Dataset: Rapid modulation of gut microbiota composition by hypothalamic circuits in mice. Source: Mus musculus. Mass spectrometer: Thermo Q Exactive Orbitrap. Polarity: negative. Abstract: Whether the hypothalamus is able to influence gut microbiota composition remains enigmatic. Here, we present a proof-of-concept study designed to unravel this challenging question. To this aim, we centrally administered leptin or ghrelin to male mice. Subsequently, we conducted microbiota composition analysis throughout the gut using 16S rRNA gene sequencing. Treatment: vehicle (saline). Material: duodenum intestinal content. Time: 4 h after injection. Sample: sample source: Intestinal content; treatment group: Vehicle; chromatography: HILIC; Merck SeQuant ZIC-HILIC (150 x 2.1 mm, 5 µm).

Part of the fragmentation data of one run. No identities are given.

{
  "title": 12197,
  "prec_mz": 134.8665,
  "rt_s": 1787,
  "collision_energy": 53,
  "mass": [65.0146, 89.0251, 92.0264, 134.8671],
  "height": [23, 12, 41, 100]
}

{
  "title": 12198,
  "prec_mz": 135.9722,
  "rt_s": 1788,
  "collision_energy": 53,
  "mass": [50.0190, 61.9884, 91.9929, 109.0421, 135.9721],
  "height": [5, 100, 10, 7, 13]
}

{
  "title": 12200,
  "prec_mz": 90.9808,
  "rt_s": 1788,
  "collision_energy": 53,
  "mass": [51.2185, 57.0427, 74.9251, 85.7066],
  "height": [83, 95, 91, 100]
}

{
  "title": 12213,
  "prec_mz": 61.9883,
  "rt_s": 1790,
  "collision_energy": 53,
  "mass": [61.9884],
  "height": [100]
}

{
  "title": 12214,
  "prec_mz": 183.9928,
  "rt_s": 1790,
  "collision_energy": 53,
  "mass": [64.8887, 68.9959, 69.9993, 71.0277, 91.9926, 112.9870, 113.9904, 171.0899],
  "height": [3, 100, 57, 3, 6, 11, 22, 4]
}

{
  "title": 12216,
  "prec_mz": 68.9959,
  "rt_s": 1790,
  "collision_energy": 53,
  "mass": [63.8421, 64.1181],
  "height": [97, 100]
}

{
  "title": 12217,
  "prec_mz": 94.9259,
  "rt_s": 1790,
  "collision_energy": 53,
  "mass": [50.5995, 52.4658, 65.4823, 91.9907, 94.9262],
  "height": [44, 39, 46, 89, 100]
}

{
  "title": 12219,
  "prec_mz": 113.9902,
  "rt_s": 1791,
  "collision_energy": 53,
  "mass": [54.9848, 68.9960, 69.9992, 91.9888, 91.9937, 105.0372],
  "height": [39, 100, 81, 71, 67, 45]
}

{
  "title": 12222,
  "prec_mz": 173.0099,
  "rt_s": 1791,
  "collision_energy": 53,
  "mass": [56.7753, 59.3700, 61.2533, 108.6448, 154.9483],
  "height": [68, 61, 60, 69, 100]
}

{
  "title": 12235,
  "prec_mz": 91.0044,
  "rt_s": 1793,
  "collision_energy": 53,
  "mass": [50.2941, 50.5248, 50.5886, 52.1549, 52.8560, 55.7680, 66.2400, 68.7372, 79.8144],
  "height": [90, 91, 89, 91, 77, 100, 100, 95, 97]
}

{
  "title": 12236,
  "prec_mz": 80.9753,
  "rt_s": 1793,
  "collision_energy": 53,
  "mass": [57.2822, 57.8085, 59.4061, 67.2926],
  "height": [79, 73, 72, 100]
}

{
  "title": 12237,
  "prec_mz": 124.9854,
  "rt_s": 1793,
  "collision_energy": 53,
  "mass": [58.9407, 61.9883, 78.0133, 86.8692, 96.9609, 116.8368],
  "height": [4, 100, 4, 4, 10, 4]
}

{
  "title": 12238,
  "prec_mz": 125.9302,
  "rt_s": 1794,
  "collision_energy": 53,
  "mass": [50.9491, 91.9904, 93.2286, 124.1843, 125.9300],
  "height": [33, 51, 38, 36, 100]
}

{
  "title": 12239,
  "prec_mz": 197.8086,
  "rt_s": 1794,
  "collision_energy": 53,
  "mass": [61.0460, 61.9884, 67.0210, 68.9956, 71.9760, 91.9925, 144.1432, 160.8438, 162.8405],
  "height": [28, 100, 29, 29, 30, 31, 36, 46, 97]
}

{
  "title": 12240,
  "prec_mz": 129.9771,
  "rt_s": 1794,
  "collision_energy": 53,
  "mass": [61.9883, 71.9134, 91.9923, 94.8609],
  "height": [100, 10, 17, 9]
}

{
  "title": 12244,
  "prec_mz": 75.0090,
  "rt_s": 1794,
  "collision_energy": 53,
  "mass": [53.9246, 63.9127, 75.0092],
  "height": [32, 32, 100]
}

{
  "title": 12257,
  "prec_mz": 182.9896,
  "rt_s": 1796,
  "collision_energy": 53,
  "mass": [68.9959, 112.9872],
  "height": [100, 25]
}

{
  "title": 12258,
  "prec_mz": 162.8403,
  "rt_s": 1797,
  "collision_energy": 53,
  "mass": [53.6950, 55.1931, 61.9883, 69.1718, 75.3211, 92.0394, 117.4712, 162.8403],
  "height": [3, 3, 100, 3, 3, 3, 3, 30]
}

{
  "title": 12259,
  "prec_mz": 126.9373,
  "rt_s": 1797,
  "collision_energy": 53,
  "mass": [58.4221, 68.9952, 73.3055, 77.3910, 82.9466, 110.1810],
  "height": [7, 8, 8, 10, 100, 9]
}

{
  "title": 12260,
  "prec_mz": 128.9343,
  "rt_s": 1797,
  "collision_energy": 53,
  "mass": [50.8487, 57.1021, 59.5070, 69.8435, 74.7097, 81.3107, 84.9437, 88.6091, 91.9919, 96.8194, 107.8424],
  "height": [13, 11, 12, 12, 12, 14, 100, 13, 20, 17, 14]
}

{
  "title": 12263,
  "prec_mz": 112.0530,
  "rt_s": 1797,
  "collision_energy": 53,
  "mass": [50.1190, 52.9804, 66.6229, 68.9959, 112.0530],
  "height": [16, 17, 24, 22, 100]
}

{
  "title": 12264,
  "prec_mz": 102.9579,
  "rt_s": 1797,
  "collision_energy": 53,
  "mass": [59.0139, 61.9885, 90.9838, 91.9884, 91.9932, 96.9357],
  "height": [46, 100, 44, 65, 46, 44]
}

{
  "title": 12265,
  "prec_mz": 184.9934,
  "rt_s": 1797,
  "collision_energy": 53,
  "mass": [50.0426, 55.0308, 68.9959, 80.9263],
  "height": [11, 11, 100, 12]
}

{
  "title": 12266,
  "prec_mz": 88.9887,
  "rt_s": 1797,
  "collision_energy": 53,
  "mass": [50.5536, 58.0063, 69.8861],
  "height": [89, 99, 100]
}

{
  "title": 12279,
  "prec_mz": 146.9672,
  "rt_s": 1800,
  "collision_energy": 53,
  "mass": [61.9884],
  "height": [100]
}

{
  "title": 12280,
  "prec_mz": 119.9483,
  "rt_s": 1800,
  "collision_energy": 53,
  "mass": [61.9883],
  "height": [100]
}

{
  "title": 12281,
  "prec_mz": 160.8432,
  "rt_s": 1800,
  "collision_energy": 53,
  "mass": [74.7788, 79.4382, 79.6931, 134.9302, 160.8434],
  "height": [14, 13, 14, 12, 100]
}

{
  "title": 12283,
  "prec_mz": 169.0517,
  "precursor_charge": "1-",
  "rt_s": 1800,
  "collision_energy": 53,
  "mass": [54.0605, 57.0148, 78.0958, 83.0146, 85.0304, 91.9912, 93.0862, 97.9896, 109.0306, 146.1215],
  "height": [60, 75, 81, 94, 91, 100, 77, 83, 85, 88]
}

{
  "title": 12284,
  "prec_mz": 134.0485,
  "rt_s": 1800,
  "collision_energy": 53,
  "mass": [55.6632, 65.0150, 76.4054, 80.8246, 107.0379, 108.4242, 110.6708, 115.7414, 134.0485],
  "height": [18, 31, 20, 21, 36, 23, 24, 20, 100]
}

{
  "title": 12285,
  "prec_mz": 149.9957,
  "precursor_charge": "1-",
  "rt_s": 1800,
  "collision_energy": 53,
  "mass": [91.9924, 92.9286, 95.0777, 108.0214, 134.8516],
  "height": [100, 62, 74, 73, 71]
}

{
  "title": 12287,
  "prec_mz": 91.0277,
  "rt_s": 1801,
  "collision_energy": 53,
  "mass": [54.7703, 57.5085, 87.8721],
  "height": [93, 100, 96]
}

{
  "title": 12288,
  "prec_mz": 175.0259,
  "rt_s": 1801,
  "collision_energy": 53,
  "mass": [66.8735, 87.0097, 91.9926, 104.4089, 113.6708, 114.0461, 120.6114, 132.5360],
  "height": [50, 100, 69, 66, 62, 62, 71, 68]
}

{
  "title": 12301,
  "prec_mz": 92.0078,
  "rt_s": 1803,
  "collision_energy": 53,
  "mass": [54.3343, 75.8076, 82.2950, 82.4251],
  "height": [82, 100, 92, 85]
}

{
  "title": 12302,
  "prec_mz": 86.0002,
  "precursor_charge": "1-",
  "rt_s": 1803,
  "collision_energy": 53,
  "mass": [52.4504, 55.5334, 57.6098, 71.7229, 86.0002],
  "height": [5, 5, 6, 6, 100]
}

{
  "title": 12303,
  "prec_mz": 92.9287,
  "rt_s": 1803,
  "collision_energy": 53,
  "mass": [64.0068, 65.0145, 65.9987, 92.9289],
  "height": [29, 100, 35, 90]
}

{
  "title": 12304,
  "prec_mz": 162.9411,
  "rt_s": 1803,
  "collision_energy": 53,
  "mass": [51.9386, 61.9884, 63.5108, 71.2695, 77.4759, 91.7749, 94.3375, 126.5865, 149.2843],
  "height": [3, 100, 3, 3, 3, 4, 4, 4, 4]
}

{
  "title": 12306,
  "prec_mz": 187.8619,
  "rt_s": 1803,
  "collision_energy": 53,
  "mass": [57.9985, 61.9884, 141.8698, 159.8800, 172.2137, 184.9387],
  "height": [11, 100, 43, 41, 13, 11]
}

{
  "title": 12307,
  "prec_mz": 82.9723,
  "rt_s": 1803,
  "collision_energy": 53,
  "mass": [57.5733, 81.0981],
  "height": [89, 100]
}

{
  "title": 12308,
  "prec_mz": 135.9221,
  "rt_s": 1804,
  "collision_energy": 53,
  "mass": [61.9883, 63.0319, 83.0528, 101.8929, 105.1243],
  "height": [100, 5, 6, 6, 5]
}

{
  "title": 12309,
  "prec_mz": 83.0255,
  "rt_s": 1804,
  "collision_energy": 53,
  "mass": [51.1486, 53.1627, 62.4085, 77.1013, 79.1589, 83.0255],
  "height": [8, 8, 9, 10, 8, 100]
}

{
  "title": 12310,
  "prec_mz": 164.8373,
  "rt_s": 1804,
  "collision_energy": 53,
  "mass": [61.9884, 93.0332, 161.9648, 164.8377],
  "height": [88, 33, 35, 100]
}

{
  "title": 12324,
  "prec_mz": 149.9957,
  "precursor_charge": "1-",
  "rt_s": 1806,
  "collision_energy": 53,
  "mass": [55.9461, 106.0061, 140.0490, 149.9958],
  "height": [18, 58, 17, 100]
}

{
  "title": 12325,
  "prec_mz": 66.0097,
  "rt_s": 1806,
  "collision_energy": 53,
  "mass": [53.8677, 62.9804, 66.0098],
  "height": [1, 1, 100]
}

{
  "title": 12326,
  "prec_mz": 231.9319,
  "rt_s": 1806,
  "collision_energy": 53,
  "mass": [61.9883, 81.9274, 91.9902, 99.9269, 115.0608, 215.2191, 222.8501],
  "height": [100, 8, 17, 23, 9, 10, 10]
}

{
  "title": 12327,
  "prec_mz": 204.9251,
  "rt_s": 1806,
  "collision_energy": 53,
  "mass": [61.9883, 91.9886, 91.9934, 193.8358],
  "height": [100, 9, 9, 9]
}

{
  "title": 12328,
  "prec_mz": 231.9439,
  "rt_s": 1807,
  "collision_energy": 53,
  "mass": [61.9883, 91.9896, 95.0269, 99.9266],
  "height": [100, 14, 6, 15]
}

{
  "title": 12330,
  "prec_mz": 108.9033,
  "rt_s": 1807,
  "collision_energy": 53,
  "mass": [50.0472, 53.8422, 55.0142, 62.4264, 76.2936, 86.7208, 91.9924],
  "height": [50, 52, 50, 53, 72, 71, 100]
}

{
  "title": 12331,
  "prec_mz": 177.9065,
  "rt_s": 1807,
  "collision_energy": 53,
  "mass": [61.9883, 79.9555, 91.9935, 92.9285],
  "height": [100, 13, 22, 15]
}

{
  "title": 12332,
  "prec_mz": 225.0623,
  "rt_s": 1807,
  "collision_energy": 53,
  "mass": [51.0209, 62.6568, 62.9092, 84.7797, 91.9900, 106.4608, 160.3138],
  "height": [44, 48, 48, 69, 100, 57, 61]
}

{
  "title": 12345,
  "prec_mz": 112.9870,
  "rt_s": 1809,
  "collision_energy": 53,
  "mass": [68.9959, 112.9872],
  "height": [100, 4]
}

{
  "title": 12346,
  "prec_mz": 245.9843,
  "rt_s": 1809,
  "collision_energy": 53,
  "mass": [61.9884],
  "height": [100]
}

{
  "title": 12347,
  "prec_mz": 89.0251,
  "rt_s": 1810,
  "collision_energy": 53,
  "mass": [50.9763, 54.7776, 63.7091, 72.6760, 89.0251],
  "height": [4, 5, 5, 5, 100]
}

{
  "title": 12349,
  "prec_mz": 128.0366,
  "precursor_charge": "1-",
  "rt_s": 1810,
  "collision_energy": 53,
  "mass": [51.0371, 92.7816, 128.0368],
  "height": [14, 15, 100]
}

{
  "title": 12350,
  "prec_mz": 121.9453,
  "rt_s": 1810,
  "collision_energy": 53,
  "mass": [57.4992, 58.4801, 61.9883, 64.8620, 71.8480, 91.9912],
  "height": [2, 2, 100, 2, 2, 4]
}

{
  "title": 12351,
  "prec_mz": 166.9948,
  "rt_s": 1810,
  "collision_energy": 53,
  "mass": [68.9957, 86.0227, 91.9897, 156.0557],
  "height": [100, 11, 15, 16]
}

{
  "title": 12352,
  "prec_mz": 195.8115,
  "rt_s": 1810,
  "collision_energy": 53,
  "mass": [60.7610, 61.9884, 64.5869, 96.5908, 104.8709, 106.3798, 127.5859, 149.7163, 160.8435, 165.4750, 165.5806],
  "height": [29, 63, 28, 30, 32, 34, 35, 36, 100, 41, 38]
}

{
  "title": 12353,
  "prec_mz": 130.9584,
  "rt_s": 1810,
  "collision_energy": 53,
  "mass": [59.9123, 86.9408, 87.0959, 91.9923, 93.0876],
  "height": [56, 79, 68, 100, 62]
}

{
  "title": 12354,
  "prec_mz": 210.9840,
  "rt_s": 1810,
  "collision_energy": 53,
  "mass": [50.8951, 58.9655, 66.0070, 68.9958, 91.9904],
  "height": [61, 78, 69, 68, 100]
}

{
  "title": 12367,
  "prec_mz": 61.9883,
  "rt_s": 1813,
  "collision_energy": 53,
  "mass": [61.9884],
  "height": [100]
}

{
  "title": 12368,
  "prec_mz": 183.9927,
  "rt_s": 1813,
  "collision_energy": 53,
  "mass": [68.9958, 69.9992, 91.9922, 112.9871, 113.9904, 150.1450],
  "height": [100, 48, 5, 9, 21, 3]
}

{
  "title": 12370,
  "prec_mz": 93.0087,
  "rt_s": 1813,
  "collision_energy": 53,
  "mass": [64.0069, 65.0146, 78.8807, 93.0105],
  "height": [28, 82, 20, 100]
}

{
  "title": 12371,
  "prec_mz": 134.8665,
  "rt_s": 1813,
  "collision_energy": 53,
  "mass": [65.0146, 71.9922, 91.9932, 92.0262, 134.8667],
  "height": [17, 11, 17, 46, 100]
}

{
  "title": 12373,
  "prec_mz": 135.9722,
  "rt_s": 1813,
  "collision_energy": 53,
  "mass": [61.9883, 91.9928, 125.8375, 135.9725],
  "height": [100, 9, 5, 15]
}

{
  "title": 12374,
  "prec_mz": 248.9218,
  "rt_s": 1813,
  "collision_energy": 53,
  "mass": [61.9883, 91.9905, 99.9268, 155.8069],
  "height": [37, 78, 100, 32]
}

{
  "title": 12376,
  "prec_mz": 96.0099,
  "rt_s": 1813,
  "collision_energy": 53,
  "mass": [50.0034, 50.0748, 68.0142, 91.9930, 96.0100],
  "height": [49, 11, 100, 15, 33]
}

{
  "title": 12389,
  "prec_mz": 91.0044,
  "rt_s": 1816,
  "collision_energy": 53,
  "mass": [60.1122, 62.1136, 68.9560, 73.0708, 76.9374],
  "height": [92, 96, 92, 96, 100]
}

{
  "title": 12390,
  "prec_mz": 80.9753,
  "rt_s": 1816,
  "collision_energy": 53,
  "mass": [52.8272, 68.9261],
  "height": [94, 100]
}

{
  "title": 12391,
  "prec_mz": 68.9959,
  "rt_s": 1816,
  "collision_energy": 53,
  "mass": [57.2962, 58.3926],
  "height": [99, 100]
}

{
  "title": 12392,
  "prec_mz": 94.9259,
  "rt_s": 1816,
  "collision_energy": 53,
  "mass": [50.4431, 67.5553, 78.0066, 80.9322, 94.9264],
  "height": [33, 34, 31, 36, 100]
}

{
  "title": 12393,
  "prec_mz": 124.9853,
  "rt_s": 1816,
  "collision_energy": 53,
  "mass": [56.0839, 61.9883, 90.5514, 96.9616, 110.7593],
  "height": [4, 100, 4, 15, 5]
}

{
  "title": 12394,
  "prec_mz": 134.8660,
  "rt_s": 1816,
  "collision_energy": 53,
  "mass": [65.0147, 66.0101, 86.0344, 91.9913, 92.0261, 99.9270, 110.9983, 134.8667],
  "height": [11, 9, 10, 16, 38, 14, 11, 100]
}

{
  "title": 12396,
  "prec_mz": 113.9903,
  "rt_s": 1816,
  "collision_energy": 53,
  "mass": [68.9960, 69.9992, 91.9894, 91.9942],
  "height": [100, 93, 95, 57]
}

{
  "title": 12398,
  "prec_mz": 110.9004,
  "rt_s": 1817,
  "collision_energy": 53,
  "mass": [52.0782, 55.4483, 63.8745, 65.4539, 78.9595, 79.9579, 81.1290],
  "height": [65, 63, 77, 79, 100, 75, 81]
}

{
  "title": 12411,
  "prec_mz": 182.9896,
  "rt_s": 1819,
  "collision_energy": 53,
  "mass": [68.9958, 112.9870],
  "height": [100, 25]
}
